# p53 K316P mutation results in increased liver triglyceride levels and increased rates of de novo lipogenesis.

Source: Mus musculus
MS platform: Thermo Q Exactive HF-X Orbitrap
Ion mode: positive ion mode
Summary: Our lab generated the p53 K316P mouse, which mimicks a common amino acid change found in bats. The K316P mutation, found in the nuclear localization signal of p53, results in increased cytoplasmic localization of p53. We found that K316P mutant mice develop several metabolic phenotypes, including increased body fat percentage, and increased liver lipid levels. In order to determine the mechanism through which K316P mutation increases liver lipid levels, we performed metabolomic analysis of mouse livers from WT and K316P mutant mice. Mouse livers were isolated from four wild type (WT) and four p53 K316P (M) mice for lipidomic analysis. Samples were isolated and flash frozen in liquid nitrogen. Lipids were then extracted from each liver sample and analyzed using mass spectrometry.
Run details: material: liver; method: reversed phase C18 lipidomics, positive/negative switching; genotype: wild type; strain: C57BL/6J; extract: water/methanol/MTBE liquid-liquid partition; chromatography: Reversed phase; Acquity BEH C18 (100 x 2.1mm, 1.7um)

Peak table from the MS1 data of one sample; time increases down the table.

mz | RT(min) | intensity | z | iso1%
712.4919 | 8.79 | 2.4e6 | - | -
343.2950 | 8.79 | 1.1e6 | - | -
1568.0682 | 8.81 | 1.3e7 | 1 | 86
793.4776 | 8.81 | 9.9e6 | 1 | 40
728.5223 | 8.81 | 8.1e6 | 1 | 37
1598.1154 | 8.81 | 7.9e6 | 1 | 78
760.4854 | 8.81 | 5.8e6 | 1 | 41
1590.0486 | 8.81 | 4.8e6 | 1 | 108
883.5332 | 8.81 | 4.2e6 | 1 | 61
595.4717 | 8.81 | 4.1e6 | 1 | 47
905.5152 | 8.81 | 3.5e6 | - | -
900.5594 | 8.81 | 3.1e6 | - | -
1185.8419 | 8.81 | 2.5e6 | - | -
590.4819 | 8.81 | 2.2e6 | - | -
879.7421 | 8.81 | 1.9e6 | - | -
1636.0187 | 8.81 | 1.5e6 | - | -
571.4714 | 8.81 | 1.4e6 | - | -
326.3778 | 8.81 | 1.3e6 | - | -
1592.0685 | 8.84 | 2.1e7 | 1 | 111
776.5198 | 8.84 | 1.1e7 | 1 | 44
704.5207 | 8.84 | 9.4e6 | 1 | 48
1614.0403 | 8.84 | 7.6e6 | 1 | 98
1500.0040 | 8.84 | 7.5e6 | 1 | 81
822.5626 | 8.84 | 2.6e6 | - | -
1516.0359 | 8.84 | 2.1e6 | - | -
280.2633 | 8.84 | 1.6e6 | - | -
355.2838 | 8.84 | 1.3e6 | - | -
1524.0052 | 8.86 | 1.4e7 | 1 | 98
1534.0846 | 8.86 | 1.1e7 | 1 | 99
1632.0994 | 8.86 | 4.9e6 | 1 | 89
800.4616 | 8.86 | 2.9e6 | - | -
1545.9857 | 8.86 | 2.4e6 | - | -
784.4877 | 8.88 | 2.1e7 | 1 | 49
1542.0533 | 8.88 | 1.8e7 | 1 | 94
1564.0281 | 8.88 | 7.4e6 | 1 | 101
875.7869 | 8.88 | 1.2e6 | - | -
818.5093 | 8.90 | 2.7e7 | 1 | 57
723.5410 | 8.90 | 1.3e7 | 1 | 47
743.4612 | 8.90 | 7.4e6 | 1 | 56
1481.1071 | 8.90 | 5.5e6 | 1 | 91
